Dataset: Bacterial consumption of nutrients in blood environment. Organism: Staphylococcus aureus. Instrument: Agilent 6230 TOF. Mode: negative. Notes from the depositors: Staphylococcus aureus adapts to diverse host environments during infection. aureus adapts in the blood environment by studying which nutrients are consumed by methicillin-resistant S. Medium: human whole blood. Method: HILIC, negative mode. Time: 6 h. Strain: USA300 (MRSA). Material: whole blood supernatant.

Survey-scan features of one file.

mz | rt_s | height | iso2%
243.754 | 51 | 6.2e4 | -
498.096 | 51 | 4.2e4 | 20
266.962 | 51 | 4.1e4 | -
504.172 | 53 | 5.8e5 | -
490.156 | 53 | 1.5e5 | 19
647.339 | 53 | 8.8e4 | 16
529.167 | 53 | 3.8e4 | -
398.081 | 54 | 1.5e5 | -
396.083 | 55 | 1.4e5 | -
400.114 | 55 | 3.9e4 | -
999.919 | 56 | 5.9e4 | 95
84.951 | 58 | 9.7e4 | -
159.970 | 58 | 9.7e4 | -
609.444 | 58 | 3.9e4 | -
180.934 | 58 | 3.9e4 | -
209.807 | 58 | 3.6e4 | -
675.412 | 59 | 4.4e5 | 64
595.491 | 59 | 4.1e5 | 13
593.475 | 59 | 3.4e5 | -
619.351 | 59 | 2.7e5 | 72
673.400 | 59 | 2.7e5 | -
539.428 | 59 | 2.3e5 | -
545.279 | 59 | 1.9e5 | -
547.291 | 59 | 1.9e5 | -
537.412 | 59 | 1.8e5 | -
617.339 | 59 | 1.6e5 | -
527.266 | 59 | 1.5e5 | -
529.276 | 59 | 1.4e5 | -
591.458 | 59 | 1.3e5 | -
655.388 | 59 | 1.2e5 | -
657.398 | 59 | 1.2e5 | -
543.270 | 59 | 1.1e5 | -
575.461 | 59 | 1.1e5 | -
573.307 | 59 | 1.1e5 | -
549.301 | 59 | 1.1e5 | -
465.354 | 59 | 1.0e5 | -
503.339 | 59 | 1.0e5 | -
599.324 | 59 | 1.0e5 | -
463.339 | 59 | 9.6e4 | -
525.256 | 59 | 9.6e4 | -
601.338 | 59 | 9.5e4 | -
571.299 | 59 | 9.4e4 | -
153.017 | 59 | 9.2e4 | -
575.319 | 59 | 8.9e4 | -
447.341 | 59 | 8.8e4 | -
573.446 | 59 | 8.8e4 | -
671.386 | 59 | 8.7e4 | -
567.457 | 59 | 8.4e4 | -
591.323 | 59 | 8.4e4 | 85
631.437 | 59 | 8.2e4 | -
527.340 | 59 | 8.2e4 | -
531.285 | 59 | 7.8e4 | -
519.394 | 59 | 7.8e4 | -
511.387 | 59 | 7.8e4 | -
529.355 | 59 | 7.7e4 | -
649.392 | 59 | 7.7e4 | -
647.382 | 59 | 7.7e4 | -
519.266 | 59 | 7.6e4 | -
659.410 | 59 | 7.6e4 | 41
467.366 | 59 | 7.4e4 | -
577.478 | 59 | 7.3e4 | -
597.318 | 59 | 7.2e4 | -
603.352 | 59 | 7.1e4 | -
499.318 | 59 | 7.0e4 | -
254.980 | 59 | 7.0e4 | -
505.316 | 59 | 6.9e4 | -
653.388 | 59 | 6.8e4 | -
517.383 | 59 | 6.7e4 | -
531.367 | 59 | 6.7e4 | -
575.394 | 59 | 6.6e4 | 53
445.326 | 59 | 6.5e4 | -
461.334 | 59 | 6.5e4 | -
589.307 | 59 | 6.3e4 | -
521.410 | 59 | 6.2e4 | -
629.444 | 59 | 6.1e4 | -
517.269 | 59 | 6.1e4 | -
573.377 | 59 | 5.8e4 | -
629.368 | 59 | 5.7e4 | -
555.384 | 59 | 5.6e4 | -
577.326 | 59 | 5.6e4 | -
237.984 | 59 | 5.4e4 | -
427.258 | 59 | 5.4e4 | -
615.328 | 59 | 5.3e4 | -
471.206 | 59 | 4.9e4 | -
497.315 | 59 | 4.7e4 | -
613.451 | 59 | 4.7e4 | 82
555.290 | 59 | 4.6e4 | -
473.210 | 59 | 4.6e4 | -
523.306 | 59 | 4.5e4 | -
565.434 | 59 | 4.3e4 | -
533.376 | 59 | 4.3e4 | -
549.444 | 59 | 4.3e4 | -
495.394 | 59 | 4.0e4 | -
645.372 | 59 | 4.0e4 | -
651.407 | 59 | 3.9e4 | -
459.322 | 59 | 3.9e4 | -
589.442 | 59 | 3.9e4 | -
581.318 | 59 | 3.8e4 | -
559.393 | 59 | 3.8e4 | -
547.425 | 59 | 3.7e4 | -
569.470 | 59 | 3.7e4 | -
627.354 | 59 | 3.7e4 | -
78.918 | 60 | 9.8e5 | -
80.916 | 60 | 9.6e5 | -
161.985 | 60 | 5.2e5 | 5
355.203 | 60 | 3.9e5 | -
485.291 | 60 | 2.5e5 | -
126.921 | 60 | 2.4e5 | -
124.923 | 60 | 2.4e5 | -
399.153 | 60 | 2.0e5 | 97
176.900 | 60 | 2.0e5 | -
289.994 | 60 | 1.4e5 | -
277.142 | 60 | 1.3e5 | -
563.289 | 60 | 1.0e5 | -
256.876 | 60 | 9.6e4 | -
254.879 | 60 | 8.9e4 | -
565.298 | 60 | 7.6e4 | -
561.280 | 60 | 7.4e4 | -
637.381 | 60 | 7.2e4 | 100
287.995 | 60 | 7.1e4 | -
307.201 | 60 | 7.0e4 | -
291.994 | 60 | 6.8e4 | -
541.262 | 60 | 6.1e4 | -
521.296 | 60 | 6.0e4 | -
539.267 | 60 | 5.3e4 | -
337.234 | 60 | 5.3e4 | -
425.160 | 60 | 5.2e4 | -
351.148 | 60 | 4.7e4 | -
234.989 | 60 | 4.7e4 | -
569.292 | 60 | 4.7e4 | -
445.188 | 60 | 4.6e4 | -
587.300 | 60 | 4.3e4 | -
244.045 | 60 | 4.3e4 | -
537.277 | 60 | 4.3e4 | -
487.326 | 60 | 4.2e4 | -
479.328 | 60 | 4.2e4 | -
335.230 | 60 | 3.9e4 | -
238.885 | 60 | 3.8e4 | -
204.789 | 60 | 3.8e4 | -
635.376 | 60 | 3.6e4 | -
178.898 | 61 | 1.9e5 | -
246.042 | 61 | 5.7e4 | -
329.151 | 62 | 7.4e5 | 37
373.101 | 62 | 4.7e5 | 100
293.173 | 62 | 1.0e5 | -
174.837 | 62 | 8.8e4 | -
172.841 | 62 | 8.6e4 | -
269.136 | 62 | 7.5e4 | -
206.787 | 62 | 4.9e4 | -
239.759 | 62 | 4.6e4 | -
220.961 | 62 | 4.4e4 | -
609.435 | 62 | 4.1e4 | -
275.036 | 63 | 1.5e5 | -
241.756 | 63 | 8.5e4 | -
222.763 | 63 | 8.0e4 | -
224.761 | 63 | 6.7e4 | -
493.363 | 63 | 4.4e4 | -
507.358 | 63 | 4.0e4 | -
220.768 | 63 | 3.7e4 | -
357.197 | 64 | 1.1e5 | -
183.041 | 64 | 9.9e4 | -
258.096 | 64 | 8.1e4 | -
188.014 | 64 | 7.6e4 | -
228.985 | 64 | 7.6e4 | -
147.063 | 64 | 6.2e4 | -
411.151 | 64 | 5.8e4 | -
338.025 | 64 | 5.1e4 | -
611.434 | 64 | 4.1e4 | -
159.100 | 64 | 3.7e4 | -
173.007 | 65 | 8.1e6 | -
165.053 | 65 | 8.3e5 | -
201.031 | 65 | 7.3e5 | 39
129.019 | 65 | 7.1e5 | -
85.029 | 65 | 3.3e5 | -
244.079 | 65 | 1.7e5 | -
244.981 | 65 | 1.4e5 | 95
302.013 | 65 | 8.5e4 | -
204.061 | 65 | 7.4e4 | -
262.974 | 65 | 6.9e4 | -
326.009 | 65 | 6.5e4 | -
280.059 | 65 | 5.5e4 | -
171.063 | 65 | 5.2e4 | -
343.149 | 65 | 4.4e4 | -
597.486 | 65 | 3.9e4 | -
115.035 | 65 | 3.8e4 | -
131.070 | 66 | 8.9e5 | -
167.047 | 66 | 8.8e5 | 37
395.046 | 66 | 2.6e5 | -
397.044 | 66 | 2.6e5 | -
217.027 | 66 | 1.6e5 | -
229.052 | 66 | 8.2e4 | -
219.021 | 66 | 7.3e4 | -
288.106 | 66 | 4.2e4 | -
212.995 | 66 | 3.9e4 | -
315.118 | 67 | 8.1e5 | -
145.013 | 67 | 4.0e5 | -
196.944 | 67 | 2.2e5 | -
153.026 | 67 | 2.2e5 | -
198.942 | 67 | 2.0e5 | -
181.048 | 67 | 2.0e5 | -
